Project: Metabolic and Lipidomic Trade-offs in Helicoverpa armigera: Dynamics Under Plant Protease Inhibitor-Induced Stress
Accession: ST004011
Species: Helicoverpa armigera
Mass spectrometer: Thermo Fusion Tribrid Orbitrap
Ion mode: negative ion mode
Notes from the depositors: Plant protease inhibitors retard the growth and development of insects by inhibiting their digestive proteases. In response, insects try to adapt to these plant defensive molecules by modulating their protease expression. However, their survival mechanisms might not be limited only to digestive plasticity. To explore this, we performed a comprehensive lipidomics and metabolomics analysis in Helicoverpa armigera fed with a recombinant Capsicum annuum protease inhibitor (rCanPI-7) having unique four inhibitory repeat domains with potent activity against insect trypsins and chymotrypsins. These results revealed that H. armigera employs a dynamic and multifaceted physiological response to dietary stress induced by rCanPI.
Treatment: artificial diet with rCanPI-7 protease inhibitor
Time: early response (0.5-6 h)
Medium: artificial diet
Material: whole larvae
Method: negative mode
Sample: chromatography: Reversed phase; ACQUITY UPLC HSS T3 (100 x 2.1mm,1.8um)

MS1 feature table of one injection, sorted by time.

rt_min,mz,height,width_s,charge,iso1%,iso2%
11.70,641.5117,4.2e4,9,1,37,-
11.70,604.5088,3.0e4,11,-,-,-
11.70,882.5917,2.4e4,12,1,58,-
11.70,886.5713,2.1e4,14,-,-,-
11.70,595.4511,2.0e4,11,-,-,-
11.70,650.5371,1.7e4,14,-,-,-
11.70,806.5461,1.7e4,18,-,-,-
11.70,1098.9985,1.7e4,9,-,-,-
11.70,952.5511,1.5e4,12,-,-,-
11.70,765.5493,1.4e4,30,-,-,-
11.73,571.4986,3.4e4,9,-,-,-
11.73,586.4982,2.7e4,11,1,40,-
11.73,858.5862,2.6e4,11,-,-,-
11.73,827.5907,2.2e4,13,-,-,-
11.73,861.5937,2.1e4,14,-,-,-
11.73,868.4876,1.5e4,14,1,77,-
11.73,316.9479,1.4e4,13,-,-,-
11.73,361.1635,9.4e3,11,-,-,-
11.76,614.5375,8.6e4,12,1,50,-
11.76,616.5087,7.7e4,11,1,38,26
11.76,763.5987,7.3e4,14,1,44,-
11.76,598.4975,4.5e4,18,-,-,-
11.76,714.5454,3.6e4,14,1,48,-
11.76,891.5968,1.6e4,11,-,-,-
11.76,670.5643,1.6e4,16,-,-,-
11.79,846.5477,5.1e4,9,1,36,-
11.79,798.6126,5.0e4,12,1,38,-
11.79,798.5298,3.7e4,11,1,41,-
11.79,786.6107,3.6e4,14,-,-,-
11.79,1008.5393,3.1e4,11,-,-,-
11.79,201.1441,3.0e4,14,-,-,-
11.79,691.3024,2.6e4,14,1,60,-
11.79,812.5798,2.2e4,21,1,74,-
11.79,795.5778,1.6e4,16,-,-,-
11.79,201.1468,1.5e4,16,-,-,-
11.79,201.3943,1.4e4,16,-,-,-
11.79,719.5726,1.2e4,9,-,-,-
11.82,713.5616,7.1e4,20,1,58,-
11.82,805.5357,4.3e4,25,1,31,-
11.82,862.5356,3.7e4,7,-,-,-
